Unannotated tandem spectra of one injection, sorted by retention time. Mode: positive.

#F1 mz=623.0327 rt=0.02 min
(623.0323,967),
(559.0166,37),
(558.0155,322),
(541.0082,134),
(540.0075,1000),
(539.8855,38),
(477.9897,399),
(475.9918,207),
(457.9807,61),
(455.9857,162),
(415.9702,141),
(413.9771,157),
(395.9724,41),
(393.9669,209),
(373.9635,54),
(371.9702,34),
(353.9525,45),
(351.9592,69),
(331.9534,127),
(329.9510,36),
(311.9484,34),
(309.9538,40),
(291.9348,43),
(289.9428,62),
(287.9474,48),
(274.9377,40),
(269.9313,38),
(125.9914,52)

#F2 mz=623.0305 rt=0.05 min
(623.0324,1000),
(559.0219,44),
(558.0170,338),
(541.0095,106),
(540.0060,997),
(478.9769,40),
(477.9877,400),
(475.9913,220),
(457.9841,39),
(455.9848,164),
(416.9611,37),
(415.9749,159),
(413.9757,156),
(395.9590,38),
(393.9702,211),
(373.9622,44),
(353.9542,52),
(351.9604,90),
(349.9585,36),
(331.9514,116),
(291.9317,45),
(290.9272,50),
(289.9439,57),
(287.9468,39)

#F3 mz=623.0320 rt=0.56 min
(623.0319,902),
(559.0179,45),
(558.0161,281),
(541.0073,130),
(540.0045,1000),
(478.9765,43),
(477.9864,399),
(475.9945,237),
(457.9806,97),
(455.9883,196),
(416.9622,47),
(415.9684,132),
(413.9777,150),
(393.9673,270),
(373.9651,36),
(353.9514,43),
(352.9448,69),
(351.9539,65),
(331.9494,120),
(329.9541,53),
(311.9577,47),
(291.9277,35),
(290.9290,37),
(289.9424,92),
(287.9513,56),
(269.9377,55),
(248.9825,33),
(125.9936,39)

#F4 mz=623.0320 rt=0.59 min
(623.0337,976),
(558.0150,321),
(541.0109,155),
(540.0059,1000),
(478.9896,51),
(477.9910,463),
(476.9988,44),
(475.9948,260),
(457.9879,47),
(455.9860,252),
(415.9703,145),
(413.9768,163),
(411.9829,38),
(395.9719,78),
(393.9713,232),
(373.9601,64),
(371.9718,37),
(353.9524,54),
(352.9476,53),
(351.9594,88),
(333.9484,48),
(331.9509,143),
(311.9478,43),
(309.9526,39),
(290.9305,46),
(289.9443,98),
(287.9450,83),
(269.9381,49)

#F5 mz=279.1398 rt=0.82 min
(269.0342,48),
(247.0038,100),
(241.1289,41),
(229.0036,57),
(216.1283,90),
(201.1039,54),
(198.1318,71),
(198.1053,99),
(191.0913,48),
(189.0506,47),
(189.0096,43),
(185.0740,47),
(167.0321,67),
(156.0903,43),
(151.1154,41),
(150.0212,118),
(149.0242,1000),
(137.9588,44),
(137.0277,100),
(137.0060,42),
(132.9468,46),
(128.0584,53),
(102.0961,50)

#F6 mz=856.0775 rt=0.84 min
(646.0910,36),
(645.0027,34),
(644.0059,282),
(643.9271,36),
(622.0285,37),
(582.0832,45),
(478.4622,35),
(405.0521,37),
(365.0996,34),
(268.0276,34),
(243.0909,34),
(237.0565,43),
(236.0612,112),
(236.0320,71),
(235.0572,1000),
(235.0104,37),
(234.9554,38),
(234.0874,69)

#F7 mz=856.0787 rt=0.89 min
(644.0217,135),
(643.9608,35),
(622.0164,53),
(359.2444,46),
(236.0614,157),
(236.0296,33),
(235.0574,1000),
(234.0879,132)

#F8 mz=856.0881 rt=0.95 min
(645.1102,36),
(644.9662,67),
(644.0128,224),
(643.4502,39),
(622.0323,85),
(497.6637,37),
(256.0557,38),
(237.0653,44),
(236.0538,176),
(235.0571,1000)

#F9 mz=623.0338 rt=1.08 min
(623.0319,869),
(558.0173,337),
(541.0097,123),
(540.0071,1000),
(478.9895,52),
(477.9878,394),
(475.9913,219),
(457.9800,79),
(455.9852,199),
(416.9651,37),
(415.9714,157),
(413.9775,175),
(395.9679,41),
(393.9709,268),
(373.9554,43),
(371.9653,42),
(353.9509,64),
(352.9475,37),
(351.9581,82),
(349.9633,39),
(331.9530,107),
(329.9562,53),
(311.9474,51),
(291.9383,49),
(290.9240,54),
(289.9412,81),
(269.9382,39),
(245.9353,38)

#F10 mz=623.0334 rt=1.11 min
(623.0322,965),
(558.0173,347),
(541.0115,127),
(540.0042,1000),
(478.9893,56),
(477.9876,483),
(475.9905,210),
(457.9874,80),
(455.9883,251),
(415.9687,187),
(413.9782,206),
(395.9703,60),
(393.9713,281),
(391.9793,44),
(373.9648,70),
(371.9657,40),
(353.9548,96),
(352.9478,58),
(351.9579,99),
(331.9554,137),
(329.9569,56),
(311.9486,46),
(291.9334,57),
(290.9251,42),
(289.9408,79),
(287.9481,42),
(269.9359,74),
(125.9925,42)

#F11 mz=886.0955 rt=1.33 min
(646.0449,39),
(644.0202,194),
(622.0070,63),
(579.0549,39),
(547.1166,37),
(359.0146,50),
(337.1181,36),
(306.0923,42),
(294.0870,36),
(267.0579,37),
(266.0717,181),
(265.1489,52),
(265.0662,1000),
(265.0055,52),
(239.0974,46),
(167.0418,37)

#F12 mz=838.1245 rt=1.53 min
(624.0233,33),
(623.0454,111),
(622.0293,1000),
(621.8877,58),
(586.2007,28),
(361.1099,29),
(356.0682,42),
(218.0953,54),
(217.0978,254),
(217.0443,29),
(173.1121,28),
(171.0803,29),
(145.0887,33),
(144.0799,190)

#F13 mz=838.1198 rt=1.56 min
(624.0532,40),
(623.0252,139),
(622.9202,42),
(622.0326,1000),
(477.9791,45),
(414.2757,46),
(300.0456,51),
(217.0959,244),
(188.0658,41),
(144.0823,318)

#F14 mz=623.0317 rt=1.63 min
(623.0345,812),
(558.0216,310),
(541.0107,98),
(540.0070,1000),
(539.9070,52),
(478.9872,60),
(477.9883,439),
(475.9926,234),
(457.9806,83),
(455.9887,159),
(415.9726,144),
(413.9750,153),
(393.9699,267),
(373.9605,50),
(353.9563,56),
(351.9599,86),
(333.9461,69),
(331.9526,149),
(329.9599,48),
(311.9437,46),
(291.9393,52),
(290.9299,57),
(289.9410,87),
(287.9471,76),
(269.9382,52),
(247.9351,54),
(245.9335,44),
(204.9755,49)

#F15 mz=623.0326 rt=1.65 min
(623.0316,872),
(558.0181,308),
(541.0133,114),
(540.0067,1000),
(478.9883,51),
(477.9913,396),
(475.9946,253),
(457.9824,69),
(455.9865,216),
(415.9737,154),
(414.9533,43),
(413.9735,151),
(393.9693,254),
(373.9587,39),
(371.9660,46),
(353.9588,57),
(352.9438,55),
(351.9614,112),
(333.9471,59),
(331.9521,135),
(329.9580,63),
(311.9404,40),
(290.9281,45),
(289.9426,105),
(287.9490,59),
(269.9394,48),
(245.9362,44),
(125.9922,46)

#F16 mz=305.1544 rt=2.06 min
(305.1556,1000),
(232.9661,86),
(214.9560,48),
(212.0394,43),
(194.0338,63),
(181.0784,59),
(151.0307,83),
(150.1277,47),
(148.9962,55),
(145.0670,65),
(138.0571,50),
(137.0623,140),
(130.1177,47),
(121.1051,51),
(105.0654,44),
(101.0697,53)

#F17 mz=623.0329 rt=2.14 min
(623.0324,910),
(559.0131,39),
(558.0156,348),
(541.0096,114),
(540.0055,1000),
(478.9871,57),
(477.9906,384),
(475.9935,267),
(457.9854,55),
(455.9864,215),
(415.9725,166),
(413.9790,168),
(395.9669,50),
(393.9687,241),
(373.9575,50),
(353.9566,64),
(351.9604,63),
(349.9626,38),
(333.9511,40),
(331.9522,151),
(329.9586,64),
(291.9332,36),
(290.9301,48),
(289.9437,97),
(287.9474,62),
(269.9355,43),
(204.9725,43),
(125.9927,39)

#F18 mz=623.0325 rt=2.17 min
(623.0320,862),
(559.0154,49),
(558.0162,317),
(541.0101,111),
(540.0073,1000),
(478.9909,49),
(477.9884,365),
(475.9940,191),
(457.9847,65),
(455.9879,186),
(416.9596,40),
(415.9728,139),
(413.9771,175),
(395.9651,45),
(393.9687,222),
(391.9792,35),
(353.9556,44),
(351.9582,121),
(349.9656,45),
(333.9488,39),
(331.9554,120),
(329.9583,35),
(290.9264,55),
(289.9429,100),
(287.9457,54),
(269.9375,36),
(248.9816,34),
(125.9929,41)

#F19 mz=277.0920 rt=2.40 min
(249.1053,77),
(247.0832,106),
(245.0862,97),
(209.0755,81),
(208.0966,72),
(207.0511,124),
(201.0478,78),
(192.0685,84),
(191.0660,81),
(182.0058,52),
(181.0962,70),
(181.0035,54),
(180.0681,53),
(173.0482,70),
(163.0977,56),
(158.0558,77),
(151.0281,148),
(149.0601,74),
(149.0247,1000),
(143.0977,55),
(140.1027,66),
(135.0963,57),
(134.0547,57),
(133.0201,81),
(130.9979,56),
(115.0035,105),
(105.0692,81)

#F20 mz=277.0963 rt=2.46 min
(249.1024,95),
(248.0225,56),
(247.0841,70),
(232.0792,69),
(231.0782,65),
(229.1336,49),
(214.1217,67),
(213.1079,246),
(204.0403,546),
(191.0576,86),
(186.0343,150),
(181.0510,141),
(167.0720,90),
(167.0320,89),
(157.0074,56),
(156.0094,294),
(151.0279,65),
(150.0309,63),
(149.0249,1000),
(148.9971,139),
(133.0212,77),
(125.0717,90),
(124.0887,475),
(124.0609,65),
(121.0315,75),
(115.0072,75),
(108.0478,296),
(105.0424,53)

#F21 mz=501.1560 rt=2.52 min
(501.1512,256),
(335.1493,34),
(330.0620,33),
(303.0648,69),
(302.0784,190),
(302.0184,64),
(301.1400,83),
(301.0714,1000),
(291.0303,40),
(283.0819,31),
(267.1230,37),
(264.1093,33),
(257.1599,32),
(229.0566,44),
(226.0352,32),
(224.0961,49),
(195.1211,31),
(193.0630,38),
(182.0351,38),
(181.0473,84),
(169.0535,45),
(159.0724,32),
(145.0518,34),
(127.0371,51)

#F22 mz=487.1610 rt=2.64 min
(485.1969,20),
(319.0862,23),
(303.0620,62),
(302.0747,182),
(301.0723,1000),
(289.0670,22),
(261.0691,35),
(245.0896,25),
(226.0255,66),
(210.0771,51),
(209.0790,506),
(209.0378,61)

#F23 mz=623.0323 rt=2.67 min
(623.0322,887),
(559.0221,61),
(558.0161,380),
(541.0075,110),
(540.0064,1000),
(478.9792,58),
(477.9890,372),
(475.9930,263),
(457.9854,60),
(455.9857,207),
(415.9747,179),
(413.9756,158),
(411.9825,36),
(395.9594,41),
(393.9678,235),
(391.9712,59),
(373.9637,40),
(353.9545,49),
(351.9625,101),
(333.9540,38),
(331.9536,163),
(291.9353,39),
(289.9415,92),
(287.9519,48),
(274.9333,48),
(269.9360,41),
(247.9302,36),
(125.9926,50)

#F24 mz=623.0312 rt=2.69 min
(623.0328,908),
(558.0180,344),
(541.0128,118),
(540.0068,1000),
(478.9839,44),
(477.9854,398),
(475.9951,187),
(457.9800,46),
(455.9850,206),
(415.9716,155),
(413.9763,136),
(393.9689,216),
(391.9834,46),
(373.9614,52),
(353.9561,55),
(352.9430,44),
(351.9614,84),
(333.9341,35),
(331.9558,113),
(329.9613,35),
(311.9423,52),
(291.9394,41),
(290.9280,61),
(289.9393,61),
(287.9479,34),
(269.9403,41),
(245.9426,41),
(125.9920,37)

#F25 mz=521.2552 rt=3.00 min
(521.2540,1000),
(401.1451,11),
(391.1454,10),
(361.1785,11),
(360.1648,17),
(359.1699,51),
(359.1208,13),
(321.0900,10),
(307.1517,16),
(307.0447,16),
(282.1328,10),
(281.1366,10),
(279.1570,10),
(279.1175,10),
(267.1586,38),
(267.1344,26),
(262.0718,11),
(259.0633,11),
(257.0717,14),
(237.0397,15),
(235.0855,109),
(235.0319,10),
(234.9987,12),
(217.0723,35),
(214.1132,10),
(199.0682,15),
(197.0801,10),
(181.0254,13)

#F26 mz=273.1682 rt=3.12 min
(273.1680,1000),
(271.1496,109),
(263.0964,16),
(251.0902,19),
(241.1648,15),
(240.1721,47),
(239.0733,14),
(233.0635,22),
(225.1031,15),
(213.0495,18),
(207.0504,23),
(206.0395,14),
(200.1051,14),
(189.0484,35),
(182.1065,15),
(182.0535,21),
(181.0473,16),
(165.0835,17),
(159.1151,16),
(154.0348,15),
(153.0650,17),
(137.0985,15),
(114.0598,16),
(111.0864,14)

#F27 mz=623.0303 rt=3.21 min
(623.0311,892),
(559.0204,39),
(558.0176,334),
(541.0094,95),
(540.0062,1000),
(478.9956,44),
(477.9895,444),
(475.9924,229),
(457.9807,74),
(455.9850,189),
(415.9708,148),
(413.9780,146),
(395.9654,43),
(393.9677,230),
(373.9656,44),
(353.9555,54),
(351.9637,101),
(331.9539,112),
(329.9632,73),
(292.9236,40),
(291.9331,54),
(290.9257,42),
(289.9413,85),
(287.9413,39),
(274.9296,38),
(269.9350,54),
(267.9415,38),
(125.9927,36)

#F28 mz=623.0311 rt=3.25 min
(623.0312,1000),
(559.0174,41),
(558.0148,331),
(541.0121,136),
(540.0071,988),
(539.8707,44),
(493.9978,37),
(478.9782,51),
(477.9870,444),
(475.9917,259),
(457.9789,78),
(455.9855,206),
(416.9508,40),
(415.9682,140),
(413.9774,149),
(411.9808,38),
(395.9596,37),
(393.9690,204),
(373.9662,42),
(353.9527,56),
(351.9598,101),
(333.9499,64),
(331.9531,119),
(329.9551,49),
(291.9349,46),
(289.9439,92),
(247.9365,38),
(125.9907,36)

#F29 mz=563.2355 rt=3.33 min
(563.2424,35),
(342.1249,42),
(321.1080,26),
(320.1057,130),
(319.1049,1000),
(305.1378,24),
(303.1006,22),
(302.0949,53),
(301.0949,372),
(286.1005,34),
(285.1361,100),
(281.0887,24),
(264.0797,46),
(263.0816,387),
(245.0701,133),
(227.0577,36)

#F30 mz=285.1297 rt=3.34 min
(285.1282,1000),
(283.1525,73),
(267.0713,107),
(263.0756,72),
(257.0949,153),
(238.0673,66),
(234.1713,118),
(234.1292,72),
(233.0671,78),
(231.0900,146),
(229.0870,71),
(227.0658,131),
(224.1623,93),
(221.0841,75),
(217.0582,69),
(211.0915,67),
(209.1216,74),
(206.1712,131),
(191.1091,92),
(191.0670,73),
(175.0715,75),
(171.1149,84),
(163.1135,76),
(162.9989,71),
(145.1049,68),
(114.0648,82),
(109.0678,85),
(107.0874,84)

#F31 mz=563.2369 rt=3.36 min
(563.2349,83),
(503.1608,65),
(377.2111,77),
(361.1906,81),
(328.0790,70),
(322.1549,70),
(320.1157,189),
(319.1070,1000),
(307.1498,155),
(302.0759,68),
(301.0930,375),
(301.0452,106),
(286.1245,101),
(285.1307,385),
(284.1087,76),
(269.0610,70),
(267.1502,60),
(263.0757,382),
(263.0200,72),
(245.0752,271),
(241.0895,65),
(239.1190,128),
(237.1105,65),
(227.1309,65),
(227.0573,61),
(208.1315,66),
(181.0547,134),
(123.0481,120)

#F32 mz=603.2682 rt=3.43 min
(433.1737,34),
(417.1688,25),
(416.1651,157),
(415.1614,799),
(286.0963,51),
(281.0909,66),
(265.0819,28),
(264.0842,109),
(263.0796,1000),
(246.0726,27),
(245.0697,290),
(227.0583,87)

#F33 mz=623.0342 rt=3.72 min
(623.0308,898),
(559.0208,44),
(558.0167,336),
(541.0089,119),
(540.0063,1000),
(478.9839,48),
(477.9892,408),
(475.9930,239),
(457.9828,88),
(455.9847,206),
(415.9705,128),
(413.9800,137),
(395.9689,65),
(393.9705,248),
(353.9583,58),
(352.9470,47),
(351.9591,74),
(349.9620,43),
(333.9451,44),
(331.9516,139),
(311.9458,48),
(291.9359,41),
(289.9409,91),
(287.9483,62),
(269.9374,61),
(245.9360,39),
(204.9772,36),
(125.9939,39)

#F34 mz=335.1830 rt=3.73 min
(335.1818,1000),
(333.1789,87),
(333.1438,81),
(301.0944,40),
(293.0910,31),
(288.1236,35),
(263.1088,34),
(255.1081,64),
(242.0514,32),
(241.0983,106),
(215.1432,39),
(209.0772,47),
(205.0945,49),
(202.1090,41),
(193.0950,37),
(190.0668,31),
(186.0935,47),
(181.0488,170),
(174.0677,36),
(173.1376,41),
(171.0543,35),
(147.0600,31),
(146.0581,39),
(142.0303,33),
(139.0593,35),
(130.9994,40),
(129.0789,39)

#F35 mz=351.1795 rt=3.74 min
(349.2124,236),
(349.1625,331),
(349.1257,556),
(335.1927,189),
(334.1612,218),
(333.2014,733),
(332.2243,251),
(293.1339,189),
(277.0865,300),
(273.1099,262),
(261.1130,180),
(257.0848,189),
(251.1161,320),
(236.0995,218),
(235.0974,1000),
(235.0585,824),
(233.1263,191),
(231.0860,204),
(229.0854,222),
(219.0952,180),
(191.0770,278),
(185.1224,207),
(181.0528,184),
(169.0759,309),
(167.0319,522),
(165.0487,191),
(151.1189,260),
(145.0945,204)

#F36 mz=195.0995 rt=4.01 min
(193.1497,46),
(164.0472,155),
(163.0767,50),
(163.0415,1000),
(135.0435,411),
(134.0334,79),
(133.0956,42),
(133.0303,314),
(109.1007,45),
(107.0722,62),
(107.0202,43),
(105.0657,51),
(105.0307,69)

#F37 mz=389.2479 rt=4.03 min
(389.2480,1000),
(387.2301,111),
(377.1478,35),
(374.2407,26),
(354.0934,24),
(349.1435,44),
(328.0655,53),
(327.0806,107),
(278.1159,71),
(278.0867,30),
(277.9944,30),
(267.0748,29),
(263.1000,24),
(235.1083,36),
(233.1624,26),
(233.0395,50),
(225.0324,23),
(189.1195,23),
(184.0638,26),
(179.1078,27),
(174.0564,43),
(167.0804,27),
(152.1113,25),
(149.0307,34),
(121.0661,27),
(112.9964,24),
(99.0812,24),
(95.0532,28)

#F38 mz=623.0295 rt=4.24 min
(623.0324,863),
(559.0245,50),
(558.0144,359),
(541.0089,128),
(540.0060,1000),
(478.9835,52),
(477.9876,448),
(475.9904,251),
(457.9855,78),
(455.9839,234),
(415.9754,137),
(413.9760,180),
(395.9704,70),
(393.9715,282),
(391.9744,48),
(373.9625,57),
(353.9572,57),
(351.9604,107),
(333.9500,44),
(331.9485,103),
(329.9523,46),
(311.9480,40),
(309.9557,38),
(291.9380,48),
(290.9249,56),
(289.9406,80),
(287.9471,48),
(269.9356,63)

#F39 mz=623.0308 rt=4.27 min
(623.0335,936),
(559.0120,38),
(558.0176,348),
(541.0065,135),
(540.0050,1000),
(478.9795,52),
(477.9887,427),
(475.9940,250),
(457.9816,88),
(455.9864,229),
(415.9699,143),
(413.9746,140),
(411.9843,39),
(395.9658,43),
(393.9705,218),
(373.9620,40),
(353.9504,41),
(351.9560,105),
(349.9679,38),
(331.9526,126),
(329.9591,51),
(291.9365,44),
(290.9264,52),
(289.9411,71),
(287.9464,42),
(269.9351,40),
(204.9737,60),
(125.9935,37)

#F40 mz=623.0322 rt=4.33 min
(623.0311,965),
(559.0239,48),
(558.0143,336),
(541.0083,111),
(540.0059,1000),
(478.9806,49),
(477.9888,367),
(475.9931,236),
(457.9844,76),
(455.9852,201),
(416.9559,35),
(415.9709,133),
(413.9761,156),
(395.9658,42),
(393.9702,229),
(373.9634,45),
(353.9524,49),
(351.9571,83),
(333.9467,46),
(331.9518,116),
(291.9374,50),
(290.9263,59),
(289.9388,57),
(287.9471,36),
(269.9377,48)

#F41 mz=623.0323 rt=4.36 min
(623.0328,1000),
(559.0180,42),
(558.0203,364),
(541.0070,111),
(540.0049,979),
(478.9810,41),
(477.9897,404),
(475.9907,264),
(457.9829,64),
(455.9871,205),
(415.9708,154),
(413.9766,141),
(393.9695,188),
(391.9729,44),
(353.9536,54),
(351.9583,111),
(331.9517,124),
(329.9574,48),
(311.9448,42),
(291.9393,37),
(290.9251,52),
(289.9424,57),
(287.9457,51),
(125.9933,38)

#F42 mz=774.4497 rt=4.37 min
(538.2720,22),
(517.3005,39),
(516.2968,120),
(500.2821,20),
(499.2947,45),
(498.2866,135),
(483.2740,27),
(482.2777,94),
(481.2800,313),
(480.2771,1000),
(480.1659,26),
(480.1170,23),
(464.2608,39),
(463.2753,61),
(462.2649,321),
(338.2606,33),
(337.2472,60),
(309.2594,42),
(208.0673,22)

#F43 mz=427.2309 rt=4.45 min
(427.2280,1000),
(425.2437,96),
(425.2125,101),
(425.1858,61),
(394.2346,81),
(383.2021,51),
(356.1656,46),
(351.2022,55),
(342.1279,59),
(339.2015,47),
(301.0276,53),
(267.1215,70),
(266.1101,45),
(245.1387,107),
(224.1513,47),
(221.0919,52),
(209.1153,63),
(209.0699,65),
(199.0609,45),
(189.1118,52),
(177.1315,52),
(167.0531,55),
(163.1092,66),
(151.0466,55),
(145.0613,46),
(123.0680,53),
(111.0851,48),
(109.0689,67)

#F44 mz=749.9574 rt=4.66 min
(483.2926,32),
(482.2914,127),
(467.2875,21),
(466.2808,85),
(465.2853,269),
(464.2821,1000),
(339.2679,32),
(201.1655,21)

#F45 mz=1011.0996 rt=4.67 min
(1000.6052,45),
(999.6054,76),
(525.2805,37),
(524.2814,93),
(523.2918,275),
(522.2850,986),
(505.2774,41),
(504.2765,124),
(501.2965,43),
(500.3041,175),
(486.2684,43),
(484.2903,39),
(483.2945,124),
(482.2908,452),
(466.2845,100),
(465.2860,330),
(464.2812,1000),
(462.2656,21)

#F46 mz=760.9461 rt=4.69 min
(525.3045,24),
(524.2825,59),
(523.2882,210),
(522.2862,602),
(522.1550,32),
(506.2765,29),
(505.2727,95),
(504.2732,311),
(504.1584,29),
(500.3014,28),
(488.2614,28),
(487.2697,53),
(486.2652,274),
(483.2916,32),
(482.2944,119),
(467.2690,29),
(466.2884,113),
(465.2841,327),
(464.2789,1000),
(354.1703,26),
(340.2786,21),
(339.2635,34),
(208.0650,47),
(184.0726,31),
(148.0029,47)

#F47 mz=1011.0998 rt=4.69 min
(1001.5448,24),
(1000.6260,50),
(1000.6025,48),
(999.5984,79),
(999.5135,26),
(525.2778,20),
(524.2928,115),
(523.2860,373),
(523.2235,38),
(523.1865,24),
(522.2849,980),
(505.2782,29),
(504.2799,106),
(502.2960,25),
(501.3065,35),
(500.3052,150),
(486.2595,55),
(484.3036,30),
(483.2935,134),
(483.2208,24),
(482.2918,404),
(480.2766,37),
(466.2847,104),
(465.2844,332),
(464.2807,1000)

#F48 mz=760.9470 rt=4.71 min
(544.2554,27),
(524.2903,97),
(523.2866,248),
(522.2826,693),
(522.1033,30),
(505.2744,133),
(504.2717,307),
(500.3109,39),
(500.2619,40),
(488.2644,28),
(487.2648,110),
(486.2598,322),
(484.3005,29),
(483.3004,60),
(482.2896,145),
(466.2832,78),
(465.2857,362),
(465.1965,63),
(464.2851,1000),
(339.2779,69),
(339.2501,42),
(314.1485,31),
(299.0602,47),
(288.1258,30),
(229.1998,30),
(201.1665,40),
(184.0740,166),
(147.9994,40)

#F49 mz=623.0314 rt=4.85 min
(623.0308,871),
(559.0231,41),
(558.0154,329),
(540.9994,143),
(540.0054,1000),
(478.9983,42),
(477.9885,428),
(476.9991,38),
(475.9903,204),
(457.9804,55),
(455.9872,211),
(415.9744,133),
(413.9766,200),
(393.9690,236),
(373.9607,53),
(353.9547,45),
(351.9594,93),
(333.9413,39),
(331.9509,132),
(292.9247,40),
(291.9340,47),
(290.9268,49),
(289.9438,70),
(274.9361,35),
(269.9377,61),
(248.9809,39),
(245.9353,38),
(125.9925,36)

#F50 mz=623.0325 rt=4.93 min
(623.0310,880),
(559.0227,42),
(558.0175,314),
(541.0029,107),
(540.0060,1000),
(539.8590,46),
(477.9885,385),
(475.9924,252),
(457.9797,48),
(455.9883,161),
(415.9731,167),
(413.9748,138),
(411.9863,50),
(395.9628,57),
(393.9692,251),
(373.9685,71),
(371.9658,37),
(353.9508,57),
(353.1029,38),
(351.9628,106),
(333.9461,50),
(331.9517,123),
(291.9382,38),
(290.9232,38),
(289.9451,105),
(287.9507,47),
(204.9765,42),
(125.9940,39)

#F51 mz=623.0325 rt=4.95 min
(623.0340,922),
(559.0217,40),
(558.0166,331),
(541.0092,129),
(540.0054,1000),
(478.9821,53),
(477.9887,360),
(475.9954,235),
(457.9809,58),
(455.9857,194),
(416.9579,42),
(415.9714,152),
(413.9764,134),
(393.9705,251),
(373.9690,34),
(353.9550,41),
(351.9579,96),
(333.9495,34),
(331.9498,127),
(329.9584,42),
(311.9518,37),
(291.9370,52),
(290.9292,37),
(289.9454,89),
(287.9519,35),
(274.9284,44),
(204.9729,34),
(125.9961,41)

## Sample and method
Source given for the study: animalia
Acquired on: maXis
Preparation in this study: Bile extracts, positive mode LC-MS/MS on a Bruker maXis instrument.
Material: bile
Method: positive mode LC-MS/MS, maXis
Dataset: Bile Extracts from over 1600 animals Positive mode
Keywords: Bile Acids, Animals, Bile Salts
Accession: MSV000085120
